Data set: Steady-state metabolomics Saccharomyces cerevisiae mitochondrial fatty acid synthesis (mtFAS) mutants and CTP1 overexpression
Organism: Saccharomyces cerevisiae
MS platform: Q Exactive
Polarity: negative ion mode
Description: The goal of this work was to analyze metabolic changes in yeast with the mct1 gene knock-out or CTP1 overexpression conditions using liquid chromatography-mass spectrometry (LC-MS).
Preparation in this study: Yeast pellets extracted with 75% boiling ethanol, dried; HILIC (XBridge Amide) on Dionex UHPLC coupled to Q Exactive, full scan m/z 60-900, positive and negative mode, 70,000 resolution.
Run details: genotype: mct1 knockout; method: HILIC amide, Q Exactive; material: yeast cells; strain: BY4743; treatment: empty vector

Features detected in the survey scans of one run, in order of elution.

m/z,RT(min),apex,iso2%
255.099,8.37,2.1e6,-
336.095,8.37,5.7e6,-
269.070,8.37,3.4e6,-
131.040,8.37,2.6e6,-
163.099,8.37,4.9e6,-
359.098,8.37,1.3e6,-
179.035,8.38,7.6e6,-
83.014,8.38,7.1e6,-
97.030,8.38,4.8e6,-
322.114,8.38,3.0e6,-
316.115,8.38,1.4e6,-
131.046,8.38,9.1e6,-
207.089,8.38,6.6e6,-
334.133,8.38,1.7e6,-
328.107,8.38,1.6e6,-
206.082,8.39,1.8e6,-
157.062,8.40,4.1e6,-
275.103,8.40,4.1e6,-
365.156,8.40,2.1e6,-
325.079,8.40,1.7e6,-
87.045,8.41,2.0e6,-
412.220,8.42,2.4e6,-
289.104,8.42,1.7e6,-
419.160,8.42,2.3e6,-
327.167,8.42,1.7e6,-
248.093,8.42,1.6e6,-
481.000,8.42,1.5e6,-
316.151,8.42,1.3e6,-
324.076,8.43,1.0e7,-
253.091,8.43,9.1e6,-
178.051,8.43,3.7e6,-
384.052,8.43,3.4e6,-
260.088,8.43,3.3e6,-
278.103,8.43,3.2e6,-
93.035,8.43,1.6e6,-
337.125,8.43,1.5e6,-
282.098,8.43,5.5e6,-
295.123,8.44,3.4e6,-
81.035,8.44,1.9e6,-
351.087,8.44,2.7e6,-
318.109,8.44,1.3e6,-
692.185,8.44,1.3e6,-
110.098,8.44,1.6e6,-
264.088,8.45,5.9e6,-
295.102,8.45,2.9e6,-
142.051,8.45,1.7e6,-
135.032,8.45,1.3e6,-
324.109,8.45,4.1e6,-
237.096,8.45,1.8e6,-
129.020,8.46,4.8e6,-
131.095,8.46,2.4e6,-
128.040,8.47,1.4e6,-
221.010,8.47,1.5e6,-
83.014,8.47,8.4e6,-
107.035,8.47,2.0e6,-
87.012,8.47,1.5e6,-
191.056,8.48,5.0e6,-
204.086,8.48,1.7e6,-
276.088,8.48,2.6e6,-
199.038,8.49,3.7e6,-
181.060,8.49,2.5e6,-
369.110,8.49,2.4e6,-
115.040,8.49,3.7e6,-
483.999,8.49,1.7e6,-
125.025,8.50,1.0e7,-
83.014,8.50,8.4e6,-
249.061,8.50,3.6e6,-
310.151,8.50,1.7e6,-
90.028,8.51,7.1e6,-
129.020,8.51,6.2e6,-
72.017,8.51,4.8e6,-
424.031,8.51,3.8e6,-
292.166,8.51,3.0e6,-
276.120,8.51,1.8e6,-
301.152,8.51,1.9e6,-
96.018,8.51,1.8e6,-
145.062,8.51,3.6e6,-
300.156,8.51,2.0e6,-
379.172,8.52,4.5e6,-
120.039,8.52,3.4e6,-
114.028,8.52,8.6e6,-
298.060,8.52,1.3e6,-
150.040,8.53,1.9e6,-
88.041,8.53,1.6e6,-
341.109,8.53,1.5e6,-
119.039,8.54,3.6e6,-
239.077,8.54,1.9e6,-
73.032,8.54,1.8e6,-
131.095,8.54,1.6e6,-
87.012,8.54,1.5e6,-
179.062,8.54,6.0e6,-
398.204,8.54,1.6e6,-
401.075,8.55,8.4e6,-
415.183,8.55,6.7e6,-
135.032,8.55,1.4e6,-
111.009,8.55,3.7e6,-
202.083,8.56,5.6e6,-
86.033,8.56,3.6e6,-
245.043,8.56,3.3e6,-
357.089,8.56,2.8e6,-
547.169,8.56,2.2e6,-
118.051,8.56,1.8e6,-
97.030,8.57,6.3e6,-
383.065,8.57,2.4e6,-
416.187,8.57,1.6e6,-
359.119,8.57,5.0e6,-
303.120,8.58,3.4e6,-
83.014,8.59,8.8e6,-
206.086,8.59,2.0e6,-
81.035,8.59,2.0e6,-
105.020,8.60,2.1e6,-
72.993,8.60,5.8e6,-
96.960,8.60,3.1e6,-
161.057,8.61,9.0e6,-
273.109,8.61,2.4e6,-
247.039,8.61,1.9e6,-
209.067,8.61,1.7e6,-
116.074,8.61,7.6e6,-
132.039,8.61,2.1e6,-
75.009,8.61,5.2e6,-
454.193,8.61,2.9e6,-
179.062,8.62,4.3e6,-
186.077,8.62,2.2e6,-
260.125,8.62,2.0e6,-
183.041,8.62,1.8e6,-
83.014,8.62,8.2e6,-
269.088,8.62,2.8e6,-
116.075,8.62,2.3e6,-
227.104,8.63,4.4e6,-
225.062,8.63,2.2e6,-
245.114,8.63,1.5e6,-
106.041,8.64,1.4e6,-
177.041,8.64,4.8e6,-
254.067,8.64,3.6e6,-
116.067,8.64,1.6e6,-
127.004,8.64,1.3e6,-
99.009,8.65,5.7e6,-
98.025,8.65,3.8e6,-
102.028,8.65,6.1e6,-
111.009,8.66,2.6e6,-
119.039,8.67,3.3e6,-
83.014,8.67,7.4e6,-
208.062,8.67,1.7e6,-
166.996,8.68,3.2e6,-
117.069,8.68,2.1e6,-
95.017,8.68,1.9e6,-
136.041,8.68,1.8e6,-
241.012,8.68,5.7e6,-
259.130,8.68,4.7e6,-
613.175,8.68,2.1e6,-
117.078,8.68,1.5e6,-
255.054,8.69,7.8e6,-
96.082,8.69,2.6e6,-
182.970,8.69,2.6e6,-
628.190,8.69,2.0e6,-
141.020,8.69,2.2e6,-
81.035,8.69,2.1e6,-
101.027,8.70,8.7e6,-
133.051,8.70,2.1e6,-
231.107,8.70,2.6e6,-
116.068,8.70,2.4e6,-
357.178,8.71,1.5e6,-
270.146,8.71,8.1e6,-
614.174,8.71,3.0e6,-
484.998,8.71,1.7e6,-
83.014,8.72,7.5e6,-
486.999,8.72,2.4e6,-
260.114,8.72,9.9e6,-
488.177,8.72,2.8e6,-
207.051,8.72,1.9e6,-
163.050,8.72,1.4e6,-
511.099,8.72,1.4e6,-
195.051,8.73,4.1e6,-
130.051,8.73,2.7e6,-
171.041,8.73,1.6e6,-
101.061,8.73,1.4e6,-
117.078,8.73,1.4e6,-
212.093,8.73,7.3e6,-
114.028,8.73,6.8e6,-
99.046,8.73,2.7e6,-
334.114,8.73,2.0e6,-
117.069,8.74,2.8e6,-
190.072,8.74,2.2e6,-
114.934,8.74,2.0e6,-
248.077,8.74,1.9e6,-
242.103,8.74,1.9e6,-
240.051,8.74,2.4e6,-
146.046,8.74,1.9e6,-
138.093,8.74,1.8e6,-
190.097,8.74,1.5e6,-
579.225,8.74,1.4e6,-
83.014,8.75,7.0e6,-
145.062,8.75,5.1e6,-
106.041,8.75,1.9e6,-
117.078,8.75,1.3e6,-
465.177,8.75,1.3e6,-
160.062,8.75,1.3e6,-
189.088,8.75,7.4e6,-
159.078,8.75,4.7e6,-
119.039,8.75,2.2e6,-
131.040,8.76,2.9e6,-
232.083,8.77,3.5e6,-
98.025,8.77,1.4e6,-
246.109,8.77,7.8e6,-
113.036,8.77,3.8e6,-
466.173,8.77,2.9e6,-
336.076,8.77,2.7e6,-
351.141,8.77,2.6e6,-
116.068,8.77,2.2e6,-
322.114,8.78,2.2e6,-
159.086,8.78,2.0e6,-
392.167,8.78,1.8e6,-
101.061,8.78,1.7e6,-
238.093,8.79,5.9e6,-
425.149,8.79,2.5e6,-
192.088,8.79,2.3e6,-
366.121,8.79,1.8e6,-
73.032,8.79,1.6e6,-
178.072,8.79,1.5e6,-
114.056,8.80,4.8e6,-
193.035,8.80,2.5e6,-
106.041,8.80,2.7e6,-
178.055,8.80,1.5e6,-
224.078,8.80,1.4e6,-
146.082,8.81,6.0e6,-
83.014,8.81,4.6e6,-
113.036,8.83,4.0e6,-
277.997,8.83,1.9e6,-
354.086,8.84,3.3e6,-
174.052,8.84,2.5e6,-
159.030,8.84,1.8e6,-
421.183,8.84,1.8e6,-
112.041,8.85,2.5e6,-
201.060,8.85,2.2e6,-
122.025,8.85,1.6e6,-
83.014,8.86,4.5e6,-
114.020,8.86,2.0e6,-
292.166,8.86,2.3e6,-
116.075,8.86,4.0e6,-
132.868,8.86,2.0e6,-
230.067,8.86,1.8e6,-
379.172,8.87,5.2e6,-
111.020,8.87,2.4e6,-
557.256,8.87,1.4e6,-
106.041,8.88,7.4e6,-
107.037,8.88,2.0e6,-
135.030,8.88,1.5e6,-
216.099,8.89,1.8e6,-
165.041,8.90,3.3e6,-
130.091,8.90,7.3e6,-
115.004,8.92,4.6e6,-
272.077,8.92,3.1e6,-
341.093,8.93,2.5e6,-
255.110,8.94,7.0e6,-
130.092,8.94,6.0e6,-
143.046,8.95,2.8e6,-
161.057,8.95,2.0e6,-
339.096,8.96,7.5e6,-
352.064,8.96,5.3e6,-
111.020,8.96,1.7e6,-
83.014,8.98,2.6e6,-
358.091,9.00,1.5e6,-
83.014,9.00,2.6e6,-
87.009,9.03,8.8e6,-
83.014,9.04,2.5e6,-
83.014,9.09,2.1e6,-
106.041,9.11,4.1e6,-
95.014,9.12,3.7e6,-
99.009,9.13,5.8e6,-
83.014,9.14,1.8e6,-
85.030,9.17,9.5e6,-
83.014,9.18,2.0e6,-
191.067,9.20,1.6e6,-
577.225,9.20,1.6e6,-
114.028,9.21,1.4e6,-
298.093,9.22,3.0e6,-
336.067,9.22,1.0e7,-
134.061,9.25,1.5e6,-
337.070,9.26,1.6e6,-
87.009,9.27,6.4e6,-
589.189,9.27,3.1e6,-
83.014,9.27,1.8e6,-
292.093,9.28,1.4e6,-
390.013,9.32,2.7e6,-
278.981,9.33,4.9e6,-
106.041,9.34,5.1e6,-
85.030,9.39,8.0e6,-
83.014,9.42,1.5e6,-
106.041,9.43,2.9e6,-
117.022,9.43,2.2e6,-
99.009,9.44,6.0e6,-
87.009,9.44,5.0e6,-
587.099,9.45,3.7e6,-
85.030,9.46,8.0e6,-
106.041,9.46,3.6e6,-
118.023,9.46,3.0e6,-
134.895,9.47,7.8e6,-
136.892,9.47,2.5e6,-
378.050,9.47,1.9e6,-
312.054,9.47,1.5e6,-
242.960,9.47,1.3e6,-
106.041,9.48,4.6e6,-
486.158,9.49,1.5e6,-
118.023,9.50,2.7e6,-
83.014,9.50,1.4e6,-
392.065,9.51,1.6e6,-
85.030,9.52,8.1e6,-
245.114,9.52,2.7e6,-
85.030,9.58,6.8e6,-
106.041,9.59,5.6e6,-
73.032,9.61,1.9e6,-
85.030,9.64,6.4e6,-
188.057,9.64,9.9e6,-
134.895,9.64,6.2e6,-
175.073,9.64,1.8e6,-
170.046,9.66,1.5e6,-
283.069,9.66,1.4e6,-
71.016,9.66,1.3e6,-
128.036,9.67,4.5e6,21
106.041,9.68,5.4e6,-
89.044,9.68,2.6e6,-
131.035,9.70,4.6e6,-
196.054,9.70,3.3e6,-
73.032,9.71,1.3e6,-
162.023,9.71,2.8e6,-
487.213,9.72,1.9e6,-
114.056,9.72,6.5e6,-
238.076,9.72,1.4e6,-
158.046,9.73,3.3e6,-
116.036,9.73,2.1e6,-
134.895,9.73,6.0e6,-
201.088,9.73,1.6e6,-
199.070,9.73,1.6e6,-
582.169,9.74,1.5e6,-
184.062,9.74,1.4e6,-
131.046,9.74,1.3e6,-
486.209,9.74,8.0e6,-
276.109,9.74,2.0e6,-
148.044,9.74,2.0e6,-
241.094,9.74,3.0e6,-
145.098,9.75,1.5e6,-
106.041,9.75,2.9e6,-
575.210,9.76,1.4e6,-
176.057,9.76,3.0e6,-
268.104,9.76,1.4e6,-
88.043,9.77,8.2e6,-
311.038,9.77,3.9e6,-
591.241,9.77,1.5e6,-
116.929,9.78,9.7e6,-
581.166,9.78,5.6e6,-
337.070,9.78,2.5e6,-
398.018,9.78,9.5e6,4
598.197,9.78,2.2e6,-
73.029,9.78,8.1e6,-
160.062,9.78,3.4e6,-
218.013,9.78,1.4e6,-
134.061,9.79,5.5e6,-
106.041,9.79,4.2e6,9
116.036,9.80,2.6e6,-
335.073,9.80,7.7e6,3
362.092,9.80,3.7e6,-
597.194,9.81,7.9e6,-
341.099,9.81,3.0e6,-
358.114,9.81,2.8e6,-
344.099,9.81,4.6e6,-
299.096,9.82,4.3e6,-
179.056,9.84,8.3e6,-
111.020,9.84,1.5e6,-
158.046,9.87,2.2e6,-
339.087,9.88,3.1e6,-
119.035,9.89,4.8e6,-
147.030,9.90,8.8e6,-
106.041,9.90,2.8e6,-
129.020,9.92,8.2e6,-
307.123,9.92,3.6e6,-
119.035,9.95,4.5e6,-
118.055,9.97,4.1e6,-
130.092,9.98,1.4e6,-
275.065,10.02,2.6e6,-
155.976,10.02,1.5e6,-
106.041,10.03,6.2e6,-
295.024,10.03,3.1e6,-
486.158,10.04,3.2e6,-
115.921,10.04,4.5e6,-
259.091,10.05,7.5e6,-
412.087,10.05,6.9e6,38
298.114,10.05,3.5e6,-
174.041,10.05,2.2e6,-
100.934,10.05,1.9e6,-
293.029,10.05,8.0e6,-
275.088,10.05,2.9e6,-
758.047,10.05,1.5e6,-
404.104,10.06,5.0e6,-
460.167,10.06,3.0e6,-
132.868,10.07,2.0e6,-
88.041,10.09,8.1e6,-
115.921,10.10,3.7e6,-
455.082,10.11,1.3e6,-
106.041,10.13,6.5e6,-
109.041,10.13,1.3e6,-
